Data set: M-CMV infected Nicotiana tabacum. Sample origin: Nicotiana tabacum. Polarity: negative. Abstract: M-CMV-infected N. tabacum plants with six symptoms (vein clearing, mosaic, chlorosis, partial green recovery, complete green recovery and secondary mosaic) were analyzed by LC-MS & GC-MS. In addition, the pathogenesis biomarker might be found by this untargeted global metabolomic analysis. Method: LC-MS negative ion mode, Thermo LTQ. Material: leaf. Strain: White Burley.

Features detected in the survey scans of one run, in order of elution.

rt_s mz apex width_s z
53 176.3 9.5e2 6 -
54 177.0 2.0e3 14 -
54 265.0 1.3e3 3 -
54 215.1 1.2e3 3 -
54 304.0 9.5e2 3 1
54 278.2 4.8e2 6 -
55 503.3 5.7e2 3 -
56 234.0 5.9e2 3 -
56 333.1 5.3e2 4 -
56 329.0 3.4e3 2 1
58 96.4 2.1e3 4 -
58 536.2 2.1e3 3 1
58 260.1 7.6e2 3 -
58 267.9 4.2e2 4 -
59 120.0 2.0e3 24 -
59 82.5 6.1e2 9 -
59 276.1 5.8e2 3 -
60 222.1 1.0e3 3 -
61 327.1 1.3e3 3 -
61 252.6 4.4e2 3 -
61 243.0 7.9e2 3 -
61 244.1 4.3e2 9 -
62 305.0 1.2e3 2 1
62 393.1 5.0e2 3 -
62 320.1 5.0e2 4 1
63 172.1 1.7e3 4 -
64 267.1 1.6e3 4 -
64 338.2 3.2e3 2 1
64 493.2 2.3e3 2 1
64 269.0 1.9e3 4 -
64 312.7 1.7e3 2 -
64 359.1 1.5e3 2 1
64 401.1 1.4e3 2 -
64 669.2 1.3e3 2 1
64 268.2 1.1e3 4 -
64 535.4 1.1e3 2 -
64 403.1 1.0e3 4 -
64 331.1 8.7e2 2 -
64 337.1 7.3e2 2 -
64 537.3 6.0e2 2 1
64 371.2 5.8e2 2 -
64 447.2 5.5e2 3 -
64 671.3 5.4e2 2 1
64 361.1 5.1e2 2 -
64 995.4 4.9e2 2 1
65 196.9 3.6e3 2 -
65 202.1 2.6e3 3 -
65 235.0 2.1e3 2 -
65 236.8 1.2e3 8 -
65 402.2 1.2e3 2 -
65 417.1 8.8e2 2 1
65 302.4 7.5e2 4 -
65 397.1 7.1e2 4 -
65 536.3 7.1e2 2 -
65 325.1 6.3e2 5 -
65 803.3 6.1e2 1 -
65 551.1 6.1e2 2 -
65 404.1 5.9e2 4 -
65 358.2 5.5e2 2 -
65 295.2 4.9e2 5 -
65 249.1 1.6e3 4 -
65 245.1 1.0e3 2 -
65 206.0 8.1e2 3 -
65 308.2 5.1e2 3 -
66 279.1 3.5e3 2 1
66 373.1 1.8e3 2 1
67 439.1 1.4e3 2 1
67 247.0 1.1e3 3 -
67 297.1 8.1e2 4 -
67 433.2 5.4e2 3 -
67 82.5 8.1e2 5 -
68 278.7 5.0e2 2 -
68 259.1 6.2e2 6 -
68 503.2 5.4e2 2 1
69 257.1 5.4e2 3 -
69 217.1 6.0e2 2 -
70 100.1 2.5e3 173 -
70 365.0 2.1e3 2 -
70 216.1 8.9e2 2 -
70 313.1 5.7e2 3 -
70 203.0 3.4e3 2 1
70 188.1 1.8e3 3 -
70 494.7 4.5e2 2 -
71 309.1 3.9e3 2 1
71 187.0 3.6e3 5 -
71 302.0 1.8e3 2 1
71 280.0 6.5e2 2 -
71 467.2 6.4e2 4 -
72 222.2 1.1e3 5 -
72 237.9 4.9e2 7 -
73 226.0 2.4e3 4 -
73 286.0 4.8e2 4 -
73 377.0 4.1e2 3 -
74 196.2 4.7e2 13 -
75 190.2 8.9e2 12 -
76 433.1 9.6e2 2 -
76 320.0 7.2e2 7 -
76 459.2 7.1e2 2 1
76 274.1 6.6e2 3 -
76 216.0 5.2e2 4 -
76 503.0 1.1e3 3 1
76 282.2 4.6e2 8 -
77 173.1 1.6e3 4 1
77 217.0 1.1e3 3 -
77 252.0 5.9e2 3 -
77 373.2 4.2e2 5 -
77 297.1 2.0e3 3 1
78 208.1 2.2e3 2 -
78 270.1 4.7e2 3 -
79 300.1 1.1e3 2 -
79 462.3 4.8e2 2 -
79 372.4 4.1e2 4 -
79 329.0 2.7e3 2 -
79 170.1 2.2e3 3 -
79 330.1 1.4e3 2 1
79 361.2 1.1e3 3 1
79 353.2 4.3e2 4 -
80 500.2 1.1e3 3 -
80 188.0 1.0e3 3 -
80 501.2 5.7e2 2 1
81 311.2 7.3e2 3 -
81 234.2 7.3e2 2 -
82 305.1 1.3e3 3 -
82 290.0 1.3e3 3 -
82 224.1 9.4e2 3 -
82 342.1 7.0e2 5 -
82 337.1 6.8e2 3 -
82 510.2 4.2e2 1 -
82 399.0 2.7e3 2 1
82 342.9 1.8e3 4 -
82 286.7 1.2e3 1 -
82 302.5 4.8e2 3 -
83 327.0 1.8e3 3 -
83 533.2 9.7e2 3 1
83 156.2 6.6e2 5 -
83 303.1 4.6e2 3 -
83 471.1 4.2e2 4 -
83 995.5 4.2e2 5 -
83 267.0 2.8e3 2 1
83 223.0 1.8e3 2 -
83 423.4 1.3e3 1 1
83 419.3 1.3e3 2 -
83 481.4 1.2e3 2 1
83 251.0 1.1e3 3 -
83 321.1 1.1e3 2 -
83 309.2 1.1e3 2 -
83 374.1 7.2e2 5 -
83 304.3 5.9e2 4 -
83 367.2 5.7e2 2 -
83 495.2 4.7e2 3 -
83 787.4 4.4e2 2 1
83 479.4 4.3e2 3 -
83 265.1 4.3e2 6 -
84 205.0 2.6e3 3 -
84 344.1 1.9e3 3 -
84 217.0 1.8e3 2 -
84 220.1 1.3e3 4 -
84 319.3 9.5e2 3 -
84 345.2 7.9e2 2 -
84 381.2 7.1e2 2 -
84 206.2 7.1e2 4 -
84 266.3 7.0e2 3 -
84 365.3 6.7e2 2 -
84 313.1 6.3e2 5 -
84 497.4 5.3e2 2 -
84 978.2 4.5e2 3 -
84 366.3 4.1e2 5 -
84 222.2 2.1e3 2 -
84 249.1 2.0e3 4 -
84 98.1 1.5e3 81 -
84 263.1 5.3e2 2 -
85 341.1 2.0e3 2 -
85 293.2 8.4e2 5 -
85 437.1 1.3e3 2 1
85 323.1 1.3e3 2 1
85 240.2 1.1e3 2 -
85 439.2 1.1e3 2 -
85 302.0 1.0e3 2 -
85 400.9 8.6e2 2 -
85 633.1 4.7e2 2 1
85 710.9 4.2e2 3 -
86 235.0 1.6e3 2 -
86 280.2 1.6e3 2 -
86 421.3 2.5e3 1 1
86 210.1 1.1e3 2 -
87 160.2 9.5e2 24 -
87 382.2 7.9e2 2 -
87 388.1 4.7e2 4 -
87 285.2 2.4e3 2 -
87 433.1 1.6e3 2 1
87 386.2 8.4e2 2 -
88 460.1 5.5e2 5 -
88 339.2 4.3e2 3 -
88 216.0 2.7e3 3 -
88 206.1 2.2e3 2 -
89 258.1 1.9e3 3 -
89 305.1 1.7e3 2 -
89 353.1 1.5e3 2 -
89 301.2 1.0e3 3 -
89 325.1 5.6e2 3 -
